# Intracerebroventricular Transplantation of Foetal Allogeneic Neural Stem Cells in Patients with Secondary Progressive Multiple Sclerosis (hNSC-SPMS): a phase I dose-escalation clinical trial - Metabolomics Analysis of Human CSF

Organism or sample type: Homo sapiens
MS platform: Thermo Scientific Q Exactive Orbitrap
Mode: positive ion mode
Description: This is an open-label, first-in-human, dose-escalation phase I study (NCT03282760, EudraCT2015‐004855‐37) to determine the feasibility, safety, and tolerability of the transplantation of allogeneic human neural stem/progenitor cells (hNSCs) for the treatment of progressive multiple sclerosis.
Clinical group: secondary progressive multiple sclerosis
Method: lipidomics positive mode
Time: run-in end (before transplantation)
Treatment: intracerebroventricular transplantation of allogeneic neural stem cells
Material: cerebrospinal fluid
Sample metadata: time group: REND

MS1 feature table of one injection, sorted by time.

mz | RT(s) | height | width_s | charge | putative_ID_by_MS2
430.6966 | 11 | 5.5e6 | 9 | - |
432.6935 | 11 | 5.2e6 | 5 | - |
372.7379 | 11 | 5.0e6 | 10 | - |
314.7792 | 11 | 4.6e6 | 10 | - |
162.1124 | 11 | 4.5e6 | 4 | 1 | C7H16NO3+
374.7349 | 11 | 4.2e6 | 9 | - |
316.7764 | 11 | 3.0e6 | 10 | - |
312.7822 | 11 | 2.9e6 | 10 | - |
370.7408 | 11 | 2.5e6 | 10 | - |
144.1019 | 11 | 1.7e6 | 4 | - |
229.1547 | 11 | 1.5e6 | 4 | - |
204.1230 | 11 | 1.5e6 | 4 | - |
198.0972 | 11 | 1.2e6 | 6 | - |
169.0584 | 11 | 1.1e6 | 10 | - |
130.0500 | 11 | 9.7e5 | 6 | - |
188.1030 | 11 | 7.1e5 | 7 | - |
160.0968 | 11 | 4.8e5 | 7 | - |
164.9205 | 11 | 4.2e5 | 9 | - |
256.8206 | 12 | 1.1e7 | 10 | - |
254.8236 | 12 | 8.7e6 | 10 | - |
198.8622 | 12 | 5.5e6 | 10 | - |
196.8651 | 12 | 5.4e6 | 10 | - |
258.8177 | 12 | 5.3e6 | 10 | - |
200.8592 | 12 | 1.8e6 | 10 | - |
138.9064 | 12 | 1.4e6 | 10 | - |
140.9034 | 12 | 1.0e6 | 10 | - |
366.9132 | 12 | 5.9e5 | 10 | - |
306.9576 | 12 | 5.7e5 | 10 | - |
364.9163 | 12 | 5.1e5 | 10 | - |
241.1547 | 12 | 4.7e5 | 7 | - |
208.1180 | 12 | 4.0e5 | 7 | - | C8H18NO5+
318.9698 | 12 | 3.2e5 | 10 | - |
485.1124 | 13 | 1.2e6 | 24 | 1 |
178.8990 | 13 | 6.9e5 | 12 | - |
238.8547 | 13 | 5.8e5 | 10 | - |
378.8163 | 13 | 4.9e5 | 10 | - |
180.8961 | 13 | 4.4e5 | 11 | - |
784.7503 | 13 | 3.9e5 | 9 | - |
296.8133 | 13 | 3.6e5 | 10 | - |
175.1190 | 16 | 3.9e5 | 12 | - | Arginine, C6H14N4O2 [M+H]+
